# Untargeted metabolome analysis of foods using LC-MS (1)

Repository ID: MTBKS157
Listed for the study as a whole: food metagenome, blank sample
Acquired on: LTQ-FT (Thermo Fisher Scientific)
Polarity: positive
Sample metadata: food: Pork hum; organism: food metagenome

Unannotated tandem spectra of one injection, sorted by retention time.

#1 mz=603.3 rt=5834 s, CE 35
361.2 100
269.1 25
287.4 23
585.6 18
269.8 14
593.9 14
335.2 11
245.4 10
299.2 10
325.3 8
317.2 8
549.5 8
459.4 7
555.1 7
353.4 6
557.2 6
203.0 5
361.9 5
188.8 5
259.3 4

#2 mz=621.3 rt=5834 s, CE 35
602.9 100
575.7 62
561.7 57
603.6 37
278.8 26
255.2 25
482.6 22
559.1 18
464.2 17
312.9 16
361.4 15
605.7 15
479.1 12
347.4 10
440.9 8
440.3 7

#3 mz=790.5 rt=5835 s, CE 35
773.4 100
633.3 41
755.7 40
754.9 37
615.5 32
774.2 18
614.8 16
737.2 14
673.3 14
632.4 11
655.5 10
737.8 9
672.1 7
614.2 6
468.3 6
531.6 5
580.4 5
419.5 4

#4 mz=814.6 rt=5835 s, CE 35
796.5 100
797.1 9
724.4 6
556.2 5
770.4 5
730.8 5
701.0 5
769.7 4
771.3 4
751.3 4

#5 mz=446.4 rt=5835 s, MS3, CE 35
292.4 100

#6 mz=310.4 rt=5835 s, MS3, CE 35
292.3 100
266.5 64
228.5 54
155.8 52
97.0 36
253.2 22
268.6 19
108.8 17
120.9 17
214.5 12
100.0 11
128.1 10
123.0 9

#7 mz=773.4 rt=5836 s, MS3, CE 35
631.6 100
614.2 86
260.1 48
754.6 37
615.5 31
511.9 25
632.3 24
326.5 20
369.5 20
389.1 17
755.4 16
249.3 10

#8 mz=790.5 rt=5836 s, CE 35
755.4 100
773.5 99
772.5 52
614.3 51
754.5 41
632.3 30
633.4 28
655.5 23
672.4 19
615.5 15
492.6 13
673.3 11
774.5 8
736.8 8
654.6 8
360.1 8
776.8 7
737.6 7
771.6 6
491.6 6
532.4 6
337.3 5
263.2 4

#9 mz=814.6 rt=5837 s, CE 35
796.5 100
770.5 11
771.6 7
469.5 6
284.4 6
407.5 5
672.4 5
463.4 5
729.7 4
561.6 4

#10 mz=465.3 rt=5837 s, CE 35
447.3 100
311.4 40
446.4 13
310.3 4

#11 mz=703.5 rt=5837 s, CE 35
353.3 100
686.7 55
409.4 40
603.6 40
351.5 36
643.6 29
317.4 28
373.3 26
391.4 23
545.5 22
687.7 22
604.8 21
335.2 19
354.2 14
449.6 12
504.4 10
410.2 10
468.0 9
368.7 9
605.4 9
517.9 8
618.5 7
619.4 7
565.5 6
589.5 6
337.3 6
575.8 6
617.5 6

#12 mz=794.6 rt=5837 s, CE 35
776.5 100
545.4 65
505.4 48
547.4 35
551.7 34
524.0 28
627.6 22
685.6 21
645.7 21
616.5 21
671.6 20
758.7 19
731.3 18
283.6 16
541.8 16
389.5 15
595.3 14
527.6 11
664.7 11
751.6 11
775.7 9
680.6 8

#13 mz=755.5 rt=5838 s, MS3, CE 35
614.5 100
657.6 17
303.2 11
495.5 7

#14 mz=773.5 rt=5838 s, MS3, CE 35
737.5 100
756.0 48
698.4 35
352.7 21
754.9 18
632.3 16
286.1 14
212.9 13

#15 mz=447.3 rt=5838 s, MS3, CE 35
293.4 100
292.3 15

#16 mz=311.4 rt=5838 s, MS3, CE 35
293.3 100
226.1 69
101.9 27
128.1 26
267.0 14
138.1 12
295.9 11

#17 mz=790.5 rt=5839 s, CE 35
773.5 100
755.5 70
633.4 40
632.3 30
655.6 26
614.1 24
772.3 22
614.8 19
615.6 18
673.6 17
754.4 15
737.7 12
654.5 7
774.5 6
492.4 5
736.2 5
491.6 4

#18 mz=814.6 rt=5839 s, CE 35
796.7 100
399.1 16
778.4 9
596.6 5
796.1 4

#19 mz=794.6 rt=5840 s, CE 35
776.5 100
545.4 58
408.9 34
692.8 28
383.3 28
750.6 25
645.4 24
627.2 22
563.4 20
739.0 18
737.6 16
702.4 13
420.3 12
635.4 11
713.7 11
687.0 7
487.8 5

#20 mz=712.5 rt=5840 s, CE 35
627.5 100
645.2 57
545.5 46
694.2 40
425.3 26
273.1 20
505.4 19
403.2 17
571.7 13
563.2 13
365.5 12
511.5 10
527.8 9
581.7 8
523.0 6
285.1 5
353.3 4

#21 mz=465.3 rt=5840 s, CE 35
447.3 100
446.5 43
311.5 27
310.3 15

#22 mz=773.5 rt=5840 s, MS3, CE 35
755.1 100
631.9 49
632.7 46
430.8 23
676.8 19
355.1 5

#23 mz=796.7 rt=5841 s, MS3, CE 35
778.6 100
546.8 4

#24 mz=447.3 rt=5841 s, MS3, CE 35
293.4 100
292.5 17

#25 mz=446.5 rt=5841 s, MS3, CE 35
293.3 100
292.3 43

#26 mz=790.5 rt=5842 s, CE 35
772.5 100
754.4 94
632.3 63
654.5 42
614.5 34
491.5 25
613.6 16
672.3 11
736.6 9
631.2 8

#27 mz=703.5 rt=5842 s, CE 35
409.6 100
685.6 57
545.4 46
373.4 35
603.4 24
617.3 24
629.8 20
504.5 20
335.5 19
546.6 17
588.8 15
277.2 14
391.7 13
605.5 13
336.4 13
627.7 13
369.3 12
431.4 11
317.5 10
618.0 9
353.5 8
573.4 8
464.6 8
374.1 7
589.8 7
555.4 7
410.4 5
615.6 5

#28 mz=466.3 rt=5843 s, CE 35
449.3 100
424.3 48

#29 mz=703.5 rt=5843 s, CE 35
409.2 100
353.3 55
603.6 38
685.7 38
410.6 18
374.3 18
351.3 17
407.4 16
643.8 15
373.3 14
545.6 14
686.6 12
335.5 9
604.5 8
627.3 8
563.5 7
577.7 7
293.2 6
377.5 6
379.4 6
317.5 6
391.2 6
546.6 5
393.5 5
687.8 5
474.4 5
605.5 5
318.4 4

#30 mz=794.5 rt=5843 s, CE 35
776.5 100
627.5 76
545.6 58
714.6 46
710.2 45
523.0 45
775.6 44
635.9 44
645.5 40
652.7 40
324.5 31
676.3 20
687.6 15
583.5 14
763.5 9

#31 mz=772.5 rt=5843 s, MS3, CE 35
631.4 100
754.3 56
620.1 33
613.4 26
736.9 19
239.7 7

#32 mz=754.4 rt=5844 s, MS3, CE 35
613.5 100
491.6 48
389.3 9
711.4 7
331.4 6

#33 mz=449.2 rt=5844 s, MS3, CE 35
295.0 100
337.6 89
293.2 81
307.3 77
406.2 50
251.5 40
252.2 34
154.8 15
423.2 14
336.3 6

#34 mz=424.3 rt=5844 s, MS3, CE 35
340.4 100
308.7 39
373.3 32

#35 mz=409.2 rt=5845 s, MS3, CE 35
353.5 100
380.3 17

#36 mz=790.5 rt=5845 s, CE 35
772.3 100
754.4 98
632.2 89
736.7 67
614.3 63
631.5 62
672.5 40
654.5 26
531.5 16
491.4 14
632.9 13
649.5 11
363.0 10
492.2 4

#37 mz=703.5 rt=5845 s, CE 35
409.4 100
685.4 99
373.5 54
603.6 53
353.4 52
545.4 52
317.3 46
351.4 38
410.3 26
590.6 21
589.6 19
408.8 17
318.0 17
686.2 15
686.9 14
604.5 13
407.3 12
546.4 12
591.5 11
629.7 10
577.6 9
563.7 8
333.2 8
335.2 8
367.3 8
634.4 7
576.3 7
585.4 7

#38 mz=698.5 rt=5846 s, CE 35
680.0 100
645.6 91
612.2 88
367.9 61
359.2 60
626.5 56
641.4 45
416.3 36
652.4 33
194.9 21
400.4 17
569.4 17
545.5 13
520.7 11

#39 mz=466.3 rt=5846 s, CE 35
449.3 100
424.3 35
423.3 11

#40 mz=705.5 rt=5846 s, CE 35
409.6 100
353.5 75
335.1 48
393.8 41
687.5 39
546.6 38
410.3 34
239.1 29
440.6 25
547.8 19
614.2 18
577.3 18
336.3 18
354.5 16
629.6 15
318.5 15
407.3 14
352.5 13
645.5 13
557.5 13
391.7 13
325.3 9
604.5 9
689.0 9
317.1 8
531.5 8
417.5 7
669.4 7

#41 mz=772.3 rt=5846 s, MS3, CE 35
631.5 100
613.5 85
754.7 51
491.3 45
736.9 18
754.0 17
726.3 17
686.6 15

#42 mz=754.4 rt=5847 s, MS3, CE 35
613.6 100
674.6 35
491.5 35

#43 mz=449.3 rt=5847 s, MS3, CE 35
351.5 100
403.5 64
431.5 49
250.8 39

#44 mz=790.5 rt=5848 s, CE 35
772.5 100
754.5 65
654.5 53
632.4 50
672.3 26
631.8 22
614.5 22
736.6 21
613.6 10
771.8 5
491.2 4

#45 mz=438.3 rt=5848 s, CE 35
420.4 100
284.4 34
421.3 11
395.2 10
266.3 5
419.7 5

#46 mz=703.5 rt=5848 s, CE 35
685.4 100
603.5 83
409.4 77
353.3 75
545.4 45
317.2 36
686.5 33
389.5 32
617.1 21
373.2 20
410.6 17
633.4 17
407.5 15
571.8 14
556.4 12
317.9 11
634.3 11
589.1 11
658.5 10
459.7 10
335.3 9
354.3 9
412.5 8
405.2 8
632.4 8
350.4 7
574.6 7
563.5 7

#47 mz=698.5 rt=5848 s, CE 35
680.0 100
545.5 73
523.7 51
680.7 47
662.8 45
690.6 29
513.3 18
613.5 13

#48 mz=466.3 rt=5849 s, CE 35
449.4 100
424.3 38
423.5 15
448.4 9
365.6 5

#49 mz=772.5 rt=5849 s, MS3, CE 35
631.5 100
754.4 61
613.8 21
632.3 10
337.3 10
736.6 8
351.4 8
654.6 6

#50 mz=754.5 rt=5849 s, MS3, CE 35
613.5 100
736.8 28

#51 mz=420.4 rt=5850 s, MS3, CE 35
266.3 100
